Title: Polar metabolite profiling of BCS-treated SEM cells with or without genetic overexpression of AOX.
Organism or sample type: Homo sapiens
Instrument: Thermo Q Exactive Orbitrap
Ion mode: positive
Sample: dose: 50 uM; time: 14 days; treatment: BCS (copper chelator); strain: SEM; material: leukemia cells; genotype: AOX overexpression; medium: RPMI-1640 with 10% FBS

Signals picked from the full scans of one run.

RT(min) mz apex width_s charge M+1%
5.04 332.148 5.7e4 23 - -
5.04 190.086 5.5e4 12 - -
5.04 388.251 5.5e4 13 - -
5.04 292.072 3.6e4 35 - -
5.04 337.011 3.6e4 29 - -
5.04 227.200 3.4e4 19 - -
5.04 285.205 3.1e4 10 - -
5.07 140.079 2.0e5 19 - -
5.07 157.169 1.6e5 23 - -
5.07 150.000 1.3e5 31 - -
5.07 103.054 9.3e4 20 - -
5.07 217.139 8.2e4 18 - -
5.07 98.077 6.7e4 15 - -
5.07 328.010 5.8e4 9 - -
5.07 81.044 4.4e4 15 - -
5.07 150.063 4.2e4 13 - -
5.07 241.179 3.6e4 12 - -
5.09 562.054 9.8e4 15 - -
5.09 178.117 9.0e4 19 - -
5.09 199.116 7.6e4 19 - -
5.09 221.138 5.0e4 59 - -
5.09 459.973 4.6e4 28 - -
5.09 368.262 4.1e4 18 - -
5.09 186.148 3.8e4 10 - -
5.09 207.112 3.2e4 13 - -
5.12 111.081 3.4e5 20 - -
5.12 434.331 5.7e4 53 - -
5.12 152.107 5.5e4 18 - -
5.12 537.166 5.4e4 34 - -
5.12 167.083 3.9e4 22 - -
5.14 158.089 1.9e5 16 - -
5.14 176.107 1.2e5 7 - -
5.14 128.107 6.8e4 7 - -
5.14 202.071 6.6e4 18 - -
5.14 201.087 4.9e4 38 - -
5.14 174.106 4.7e4 23 - -
5.14 199.096 3.5e4 12 - -
5.14 123.116 3.3e4 18 - -
5.17 176.106 1.3e5 16 - -
5.17 584.018 5.8e4 10 - -
5.17 141.066 3.4e4 22 - -
5.19 152.128 7.2e4 45 - -
5.19 114.072 5.8e4 20 - -
5.22 140.016 1.0e5 37 - -
5.22 415.977 6.5e4 20 - -
5.22 326.252 4.0e4 19 - -
5.22 200.037 3.5e4 16 - -
5.22 168.138 3.3e4 13 - -
5.24 185.092 9.4e4 31 - -
5.24 582.022 8.4e4 88 - -
5.24 392.982 7.3e4 40 - -
5.24 283.189 4.7e4 22 - -
5.24 340.029 4.4e4 7 - -
5.26 611.178 5.1e4 35 - -
5.26 108.044 4.0e4 20 - -
5.26 199.133 3.9e4 15 - -
5.26 418.945 3.9e4 23 - -
5.29 198.185 3.2e4 7 - -
5.31 414.231 1.4e5 10 - -
5.31 122.060 5.0e4 15 - -
5.31 137.096 4.3e4 18 - -
5.34 123.080 1.6e5 46 - -
5.34 90.108 1.4e5 54 - -
5.34 98.984 7.2e4 46 - -
5.34 237.196 5.4e4 26 - -
5.34 428.019 5.2e4 15 - -
5.34 223.168 4.4e4 10 - -
5.34 194.084 4.2e4 20 - -
5.36 320.998 8.8e4 34 - -
5.36 173.092 8.1e4 13 - -
5.36 418.999 6.7e4 25 - -
5.36 397.979 6.4e4 35 - -
5.36 206.066 5.1e4 61 - -
5.36 90.218 4.7e4 45 - -
5.36 90.217 4.4e4 64 - -
5.36 156.102 3.9e4 35 - -
5.36 102.091 3.2e4 7 - -
5.36 103.625 3.1e4 15 - -
5.39 760.951 5.7e4 64 - -
5.39 133.086 3.9e4 18 - -
5.41 382.999 2.8e5 69 - -
5.41 442.035 2.4e5 22 - -
5.41 315.121 1.1e5 9 - -
5.41 398.008 7.4e4 88 - -
5.41 362.971 7.0e4 20 - -
5.41 230.138 3.1e4 9 - -
5.43 396.978 3.2e5 32 - -
5.43 103.500 2.3e5 15 - -
5.43 103.750 6.4e4 44 - -
5.43 116.143 5.7e4 42 - -
5.43 406.013 5.0e4 59 - -
5.46 89.996 4.7e5 18 - -
5.46 417.995 2.3e5 57 - -
5.46 414.225 2.0e5 61 - -
5.46 350.985 1.6e5 15 - -
5.46 89.995 1.6e5 60 - -
5.46 381.991 9.5e4 72 - -
5.46 213.148 3.4e4 12 - -
5.48 814.966 6.9e4 63 - -
5.48 291.252 3.8e4 37 - -
5.48 90.219 3.3e4 29 - -
5.51 235.169 8.4e4 9 - -
5.51 123.117 5.1e4 61 - -
5.53 398.974 2.7e5 9 - -
5.53 198.087 2.0e5 10 - -
5.53 171.076 1.1e5 7 - -
5.53 320.044 6.0e4 64 - -
5.56 309.125 4.4e5 9 1 18
5.56 350.001 2.9e5 86 - -
5.56 403.003 2.5e5 9 - -
5.56 394.014 1.7e5 10 - -
5.56 160.042 1.6e5 7 - -
5.56 345.085 1.3e5 7 - -
5.56 581.007 8.1e4 53 - -
5.56 302.988 7.9e4 25 - -
5.56 227.138 6.2e4 56 - -
5.56 217.118 4.6e4 6 - -
5.56 384.000 4.5e4 15 - -
5.56 216.122 4.3e4 16 - -
5.58 153.042 3.1e5 69 - -
5.58 348.993 2.7e5 28 - -
5.58 535.090 2.7e5 15 - -
5.58 141.066 2.0e5 13 - -
5.58 353.004 1.7e5 26 - -
5.58 144.102 1.5e5 22 - -
5.58 346.977 1.4e5 53 - -
5.58 188.091 8.8e4 15 - -
5.58 332.998 7.5e4 82 - -
5.58 337.009 6.5e4 34 - -
5.58 146.081 6.5e4 16 - -
5.58 294.154 6.0e4 9 - -
5.58 415.095 4.2e4 6 - -
5.58 251.200 3.6e4 9 - -
5.61 631.798 4.2e5 10 - -
5.61 150.000 1.8e5 15 - -
5.61 672.826 1.7e5 10 - -
5.61 293.040 1.7e5 27 - -
5.61 363.026 1.0e5 9 - -
5.61 122.006 8.0e4 69 - -
5.61 201.052 7.0e4 39 - -
5.61 173.128 6.7e4 19 - -
5.61 338.017 5.8e4 115 - -
5.61 126.091 4.1e4 12 - -
5.61 187.096 4.0e4 18 - -
5.63 760.575 2.4e5 36 - -
5.63 788.608 2.2e5 31 1 71
5.63 301.047 1.6e5 15 - -
5.63 745.867 1.6e5 13 - -
5.63 732.998 1.5e5 38 - -
5.63 91.107 1.5e5 13 - -
5.63 786.592 1.2e5 13 1 45
5.63 752.879 7.6e4 13 - -
5.63 123.013 6.9e4 30 - -
5.63 151.008 6.4e4 56 - -
5.63 421.958 6.4e4 24 - -
5.63 162.112 6.2e4 22 - -
5.63 132.141 5.7e4 13 - -
5.63 648.457 5.6e4 25 - -
5.63 96.044 5.5e4 168 - -
5.63 159.112 5.3e4 13 - -
5.63 124.021 4.7e4 26 - -
5.63 145.985 4.6e4 35 - -
5.63 191.027 4.4e4 13 - -
5.63 271.038 4.1e4 9 - -
5.63 199.096 3.6e4 10 - -
5.63 170.081 3.4e4 9 - -
5.65 215.055 2.8e5 24 - -
5.65 132.096 2.2e5 15 - -
5.65 289.136 1.6e5 15 - -
5.65 132.106 1.4e5 15 - -
5.65 192.065 1.1e5 15 - -
5.65 90.547 8.2e4 31 - -
5.65 326.252 6.3e4 88 - -
5.65 103.955 6.0e4 79 - -
5.65 180.145 5.6e4 15 - -
5.65 132.110 5.5e4 6 - -
5.65 703.567 5.4e4 25 - -
5.65 114.055 4.7e4 27 - -
5.65 283.078 4.4e4 13 - -
5.65 394.350 3.7e4 13 - -
5.65 185.153 3.4e4 16 - -
5.65 152.016 3.4e4 19 - -
5.68 134.106 1.5e5 16 - -
5.68 680.472 1.2e5 60 1 45
5.68 132.095 7.5e4 16 - -
5.68 830.898 6.0e4 73 - -
5.68 611.178 5.9e4 40 - -
5.68 203.062 5.8e4 61 - -
5.68 76.075 5.5e4 13 - -
5.68 267.195 5.3e4 75 - -
5.68 297.241 5.0e4 39 - -
5.68 344.226 4.8e4 22 - -
5.68 94.065 4.8e4 27 - -
5.68 252.188 4.8e4 15 - -
5.68 448.231 4.7e4 13 - -
5.68 165.091 4.2e4 16 - -
5.68 152.107 4.2e4 24 - -
5.68 216.195 4.1e4 18 - -
5.68 197.044 4.0e4 18 - -
5.68 247.226 3.7e4 25 - -
